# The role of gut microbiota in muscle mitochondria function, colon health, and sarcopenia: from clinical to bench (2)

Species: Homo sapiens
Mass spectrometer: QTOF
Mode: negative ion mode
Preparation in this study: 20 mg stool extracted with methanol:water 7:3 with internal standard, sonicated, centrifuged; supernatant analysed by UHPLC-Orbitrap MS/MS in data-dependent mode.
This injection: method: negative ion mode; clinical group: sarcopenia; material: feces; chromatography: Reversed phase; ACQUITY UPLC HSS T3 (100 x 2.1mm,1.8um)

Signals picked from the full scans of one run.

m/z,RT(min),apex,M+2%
194.956,4.24,2.2e2,-
229.144,4.25,3.2e2,-
145.862,4.25,3.1e2,-
143.070,4.25,2.8e2,-
447.204,4.26,8.6e2,-
262.024,4.26,5.4e2,-
183.064,4.27,8.2e2,-
271.191,4.27,6.8e2,-
285.113,4.27,5.3e2,-
223.100,4.27,4.2e2,-
199.098,4.27,3.2e2,-
446.192,4.27,3.0e2,-
259.050,4.28,1.2e3,-
413.091,4.28,1.2e3,-
289.905,4.28,1.2e3,-
631.253,4.28,7.7e2,-
373.082,4.28,6.1e2,-
482.286,4.28,4.0e2,-
351.100,4.28,1.6e3,-
310.129,4.28,1.5e3,-
439.987,4.28,1.4e3,63
291.902,4.28,9.3e2,-
400.100,4.28,8.8e2,-
337.105,4.28,6.5e2,-
149.009,4.28,6.1e2,-
435.072,4.28,4.9e2,-
353.097,4.28,4.9e2,-
179.841,4.28,4.7e2,-
210.114,4.28,4.3e2,-
479.959,4.29,5.2e2,-
166.041,4.29,4.1e2,-
429.116,4.29,3.0e2,-
453.143,4.30,1.2e3,-
360.109,4.30,6.2e2,-
455.142,4.30,4.8e2,-
313.950,4.30,3.7e2,-
343.212,4.31,2.6e2,-
356.098,4.33,1.1e3,-
383.128,4.33,6.8e2,-
247.074,4.33,3.9e2,-
633.291,4.33,3.7e2,-
180.831,4.33,2.6e2,-
164.066,4.33,8.4e2,-
120.076,4.33,5.5e2,-
199.098,4.33,3.2e2,-
575.132,4.34,3.4e2,-
246.075,4.35,1.6e3,-
201.802,4.35,8.9e2,-
504.094,4.35,5.9e2,-
241.108,4.35,3.3e2,-
194.956,4.36,2.6e2,-
203.832,4.37,5.4e2,-
243.896,4.37,3.9e2,-
981.016,4.37,3.3e2,-
318.153,4.37,2.4e2,-
303.135,4.38,1.2e3,-
141.017,4.38,5.4e2,-
478.131,4.38,5.2e2,-
371.137,4.38,4.3e2,-
389.972,4.38,3.6e2,-
466.233,4.38,3.1e2,-
201.025,4.38,2.8e2,-
335.160,4.38,1.3e3,-
259.145,4.38,1.2e3,-
425.948,4.38,4.1e2,-
201.889,4.38,3.3e2,-
273.117,4.39,1.1e3,-
515.167,4.39,2.8e2,-
157.087,4.40,1.7e3,-
441.828,4.40,1.0e3,-
447.204,4.40,9.2e2,-
241.073,4.40,8.4e2,-
231.052,4.40,7.5e2,-
399.122,4.40,4.8e2,-
150.002,4.41,1.5e3,-
439.831,4.41,9.3e2,-
248.979,4.41,8.5e2,-
323.975,4.41,5.8e2,-
227.129,4.41,5.5e2,-
232.984,4.41,5.3e2,-
419.110,4.41,4.2e2,-
955.968,4.41,3.8e2,-
351.932,4.41,3.7e2,-
431.209,4.41,3.5e2,-
268.953,4.41,3.3e2,-
311.962,4.42,1.4e3,-
347.938,4.42,1.4e3,-
349.935,4.42,1.3e3,-
209.080,4.42,1.2e3,-
313.959,4.42,1.1e3,-
288.040,4.42,6.6e2,-
273.170,4.42,5.9e2,-
169.087,4.42,4.9e2,-
341.986,4.42,4.1e2,-
370.003,4.42,4.1e2,-
443.825,4.42,3.6e2,-
194.994,4.42,3.5e2,-
406.207,4.42,3.3e2,-
343.212,4.43,8.4e2,-
526.118,4.43,6.9e2,-
301.071,4.43,6.0e2,-
265.084,4.43,5.9e2,-
499.101,4.43,5.7e2,-
499.174,4.43,3.8e2,-
521.206,4.43,1.1e3,-
463.123,4.43,7.1e2,-
566.184,4.43,3.4e2,-
235.101,4.44,1.2e3,-
201.024,4.44,2.8e2,-
285.113,4.45,7.7e2,-
287.055,4.45,3.1e2,-
289.164,4.45,3.0e2,-
609.180,4.45,2.9e2,-
329.102,4.46,1.3e3,-
487.236,4.46,1.1e3,-
256.821,4.46,3.6e2,-
1036.992,4.46,2.9e2,-
262.070,4.47,1.3e3,-
243.123,4.47,5.5e2,-
322.130,4.47,4.1e2,-
259.118,4.47,3.6e2,-
253.827,4.47,3.4e2,-
392.098,4.48,4.4e2,-
103.920,4.48,3.7e2,-
220.115,4.48,9.9e2,-
146.058,4.48,5.1e2,-
229.107,4.48,4.6e2,-
193.816,4.48,4.4e2,-
280.124,4.48,3.1e2,-
447.204,4.49,7.5e2,-
220.846,4.49,4.9e2,-
198.907,4.49,4.8e2,-
380.137,4.49,4.0e2,-
144.045,4.50,6.4e2,-
357.182,4.50,6.3e2,-
231.123,4.50,5.2e2,-
166.865,4.50,4.1e2,-
277.074,4.50,3.6e2,-
233.139,4.50,3.0e2,-
165.913,4.51,4.2e2,-
119.947,4.51,3.4e2,-
363.941,4.51,2.6e2,-
283.967,4.52,6.5e2,-
349.176,4.52,5.0e2,-
983.990,4.52,4.1e2,-
170.884,4.52,4.0e2,-
514.891,4.52,2.9e2,-
219.978,4.53,1.5e3,-
223.841,4.53,7.6e2,-
379.139,4.53,4.4e2,-
446.191,4.53,3.4e2,-
194.956,4.53,2.8e2,-
225.927,4.53,1.3e3,-
192.958,4.53,6.9e2,-
481.088,4.53,6.2e2,-
319.164,4.53,2.7e2,-
195.933,4.54,6.3e2,-
177.845,4.55,4.6e2,-
243.897,4.55,4.5e2,-
201.834,4.56,8.6e2,-
222.831,4.56,5.5e2,-
285.964,4.56,4.0e2,-
115.077,4.56,3.5e2,-
389.124,4.57,1.5e3,-
599.287,4.57,3.8e2,-
164.836,4.58,1.6e3,-
293.102,4.58,5.4e2,-
289.163,4.58,2.8e2,-
265.111,4.58,8.2e2,-
415.178,4.58,3.2e2,-
139.112,4.58,2.6e2,-
254.994,4.59,9.2e2,-
223.840,4.59,7.1e2,-
271.964,4.59,5.6e2,-
461.184,4.59,3.9e2,-
330.980,4.59,3.8e2,-
363.942,4.59,3.4e2,-
369.065,4.60,1.5e3,-
429.119,4.60,4.1e2,-
345.227,4.60,4.0e2,-
319.929,4.60,3.9e2,-
315.131,4.60,3.7e2,-
372.039,4.61,1.4e3,-
293.034,4.61,1.2e3,-
445.095,4.61,1.2e3,-
193.004,4.61,1.1e3,-
296.008,4.61,1.1e3,-
355.896,4.61,7.1e2,-
516.139,4.61,5.9e2,-
279.917,4.61,5.2e2,-
353.089,4.61,4.8e2,-
395.962,4.61,4.7e2,-
345.020,4.61,4.6e2,-
195.000,4.61,4.3e2,-
377.996,4.61,4.0e2,-
357.894,4.61,4.0e2,-
380.145,4.62,1.6e3,-
355.141,4.62,1.1e3,-
455.217,4.62,9.5e2,-
277.920,4.62,8.6e2,-
353.127,4.62,7.9e2,-
124.077,4.62,6.1e2,-
229.144,4.62,5.4e2,-
301.156,4.62,5.1e2,-
357.141,4.62,4.3e2,-
415.117,4.62,3.9e2,-
268.989,4.62,3.8e2,-
275.149,4.62,3.2e2,-
217.048,4.63,1.4e3,-
319.164,4.63,1.2e3,-
466.290,4.63,8.4e2,-
299.880,4.63,8.3e2,-
301.964,4.63,2.5e2,-
245.139,4.63,1.1e3,-
365.196,4.63,8.5e2,-
428.191,4.63,8.5e2,-
429.194,4.63,6.0e2,-
401.172,4.63,5.4e2,-
487.236,4.63,4.0e2,-
256.822,4.63,3.5e2,-
209.949,4.64,1.5e3,-
154.062,4.64,3.8e2,-
158.847,4.64,3.7e2,-
529.286,4.64,3.0e2,-
253.826,4.65,4.2e2,-
258.819,4.66,3.8e2,-
259.816,4.67,1.5e3,-
132.046,4.67,5.0e2,-
170.884,4.67,3.1e2,-
119.947,4.67,2.9e2,-
257.129,4.67,1.6e3,-
144.045,4.67,1.2e3,-
174.056,4.67,9.6e2,-
267.160,4.67,7.1e2,-
128.051,4.67,5.7e2,-
201.113,4.67,3.3e2,-
146.062,4.67,3.1e2,-
222.833,4.68,5.1e2,-
168.887,4.68,2.7e2,-
297.097,4.69,1.0e3,-
113.097,4.69,6.4e2,-
382.161,4.71,1.0e3,-
244.106,4.71,4.0e2,-
517.171,4.71,3.7e2,-
461.197,4.71,3.0e2,-
268.953,4.71,3.0e2,-
981.016,4.71,2.9e2,-
509.084,4.72,7.0e2,-
363.940,4.72,3.0e2,-
334.141,4.72,4.2e2,-
333.143,4.72,4.0e2,-
239.129,4.72,3.4e2,-
732.208,4.72,2.7e2,-
367.988,4.73,1.0e3,-
690.244,4.73,7.9e2,-
661.285,4.73,7.0e2,-
369.985,4.73,6.6e2,-
605.296,4.73,5.9e2,-
225.113,4.73,5.1e2,-
727.373,4.73,3.8e2,-
271.154,4.73,2.9e2,-
674.278,4.74,1.3e3,22
623.306,4.74,1.1e3,-
611.283,4.74,8.6e2,-
415.117,4.74,3.5e2,-
113.989,4.74,3.1e2,-
907.457,4.75,1.3e3,-
527.110,4.75,1.0e3,-
647.259,4.75,6.1e2,-
323.961,4.75,5.1e2,-
221.079,4.75,3.9e2,-
1036.992,4.75,2.6e2,-
709.249,4.76,8.0e2,-
315.123,4.76,6.6e2,-
378.118,4.76,4.6e2,-
487.235,4.76,3.6e2,-
649.260,4.76,2.9e2,-
663.226,4.76,2.6e2,-
277.111,4.78,5.3e2,-
249.978,4.78,4.6e2,-
468.093,4.79,7.4e2,-
122.894,4.80,3.1e2,-
417.157,4.80,3.0e2,-
268.953,4.80,2.8e2,-
516.138,4.81,9.9e2,-
255.150,4.81,4.1e2,-
319.165,4.82,8.9e2,-
189.957,4.82,4.2e2,-
170.028,4.82,1.1e3,-
619.311,4.82,4.7e2,-
317.195,4.82,3.6e2,-
113.989,4.82,2.5e2,-
502.107,4.83,1.2e3,-
500.238,4.83,1.0e3,-
353.102,4.83,8.4e2,-
466.130,4.83,5.1e2,-
563.234,4.83,3.9e2,-
138.019,4.84,1.1e3,-
468.212,4.84,9.1e2,-
533.223,4.84,6.5e2,-
345.227,4.84,5.0e2,-
222.831,4.84,4.6e2,-
504.104,4.84,4.3e2,-
568.194,4.84,3.3e2,-
407.279,4.85,1.4e3,-
343.212,4.85,3.5e2,-
123.045,4.86,5.1e2,-
428.102,4.86,4.0e2,-
281.247,4.86,3.8e2,-
903.414,4.86,3.6e2,-
437.972,4.87,1.6e3,55
327.087,4.87,1.2e3,-
411.074,4.87,7.5e2,-
473.948,4.87,1.7e3,102
629.163,4.87,1.6e3,33
691.152,4.87,3.7e2,-
477.943,4.88,5.8e2,-
514.892,4.88,3.3e2,-
158.847,4.88,3.3e2,-
427.100,4.89,1.2e3,-
549.231,4.89,5.6e2,-
486.223,4.90,1.1e3,-
429.194,4.90,8.7e2,-
506.204,4.90,4.8e2,-
465.108,4.90,4.6e2,-
516.197,4.90,4.4e2,-
981.016,4.90,2.8e2,-
187.135,4.90,2.6e2,-
485.218,4.91,4.6e2,-
364.140,4.91,4.5e2,-
361.165,4.91,3.7e2,-
399.167,4.92,6.3e2,-
551.142,4.93,1.1e3,-
255.150,4.93,8.7e2,-
287.176,4.93,5.4e2,-
331.166,4.93,4.6e2,-
447.205,4.93,3.2e2,-
875.304,4.94,1.6e3,70
535.116,4.94,1.5e3,-
173.049,4.94,1.2e3,-
522.126,4.94,1.1e3,-
170.028,4.94,1.0e3,-
379.094,4.94,4.7e2,-
537.113,4.94,4.5e2,-
495.106,4.94,4.2e2,-
553.139,4.94,3.9e2,-
597.990,4.94,3.7e2,-
601.983,4.94,3.0e2,-
406.114,4.95,1.4e3,-
343.118,4.95,1.0e3,-
599.987,4.95,5.2e2,-
175.046,4.95,5.2e2,-
524.124,4.95,4.4e2,-
268.953,4.95,3.1e2,-
287.095,4.96,9.7e2,-
459.167,4.96,3.3e2,-
391.179,4.97,9.5e2,-
281.247,4.97,3.2e2,-
113.989,4.97,3.4e2,-
327.180,4.98,1.2e3,-
407.138,4.98,1.1e3,-
473.110,4.98,8.8e2,-
499.116,4.98,8.6e2,-
458.090,4.98,4.7e2,-
409.135,4.98,3.6e2,-
349.085,4.98,3.1e2,-
413.199,4.99,1.4e3,-
194.955,4.99,2.5e2,-
566.324,4.99,2.3e2,-
173.013,5.00,3.8e2,-
305.152,5.00,3.3e2,-
439.084,5.01,3.9e2,-
571.043,5.01,3.1e2,-
503.335,5.02,3.8e2,-
219.105,5.02,3.3e2,-
435.133,5.02,1.2e3,-
177.845,5.02,5.4e2,-
605.296,5.02,4.8e2,-
489.079,5.02,3.4e2,-
435.269,5.03,8.4e2,-
220.846,5.03,5.0e2,-
217.850,5.03,4.8e2,-
183.103,5.03,3.7e2,-
259.816,5.04,1.6e3,-
222.830,5.04,5.6e2,-
238.077,5.04,5.3e2,-
408.251,5.04,4.6e2,-
223.840,5.05,7.5e2,-
243.898,5.05,5.9e2,-
453.190,5.05,3.9e2,-
245.139,5.05,3.4e2,-
356.226,5.06,1.0e3,-
543.261,5.06,4.1e2,-
418.218,5.06,3.5e2,-
429.194,5.07,3.1e2,-
256.821,5.07,4.4e2,-
258.819,5.07,4.2e2,-
355.925,5.07,4.0e2,-
561.196,5.07,4.0e2,-
353.928,5.07,3.1e2,-
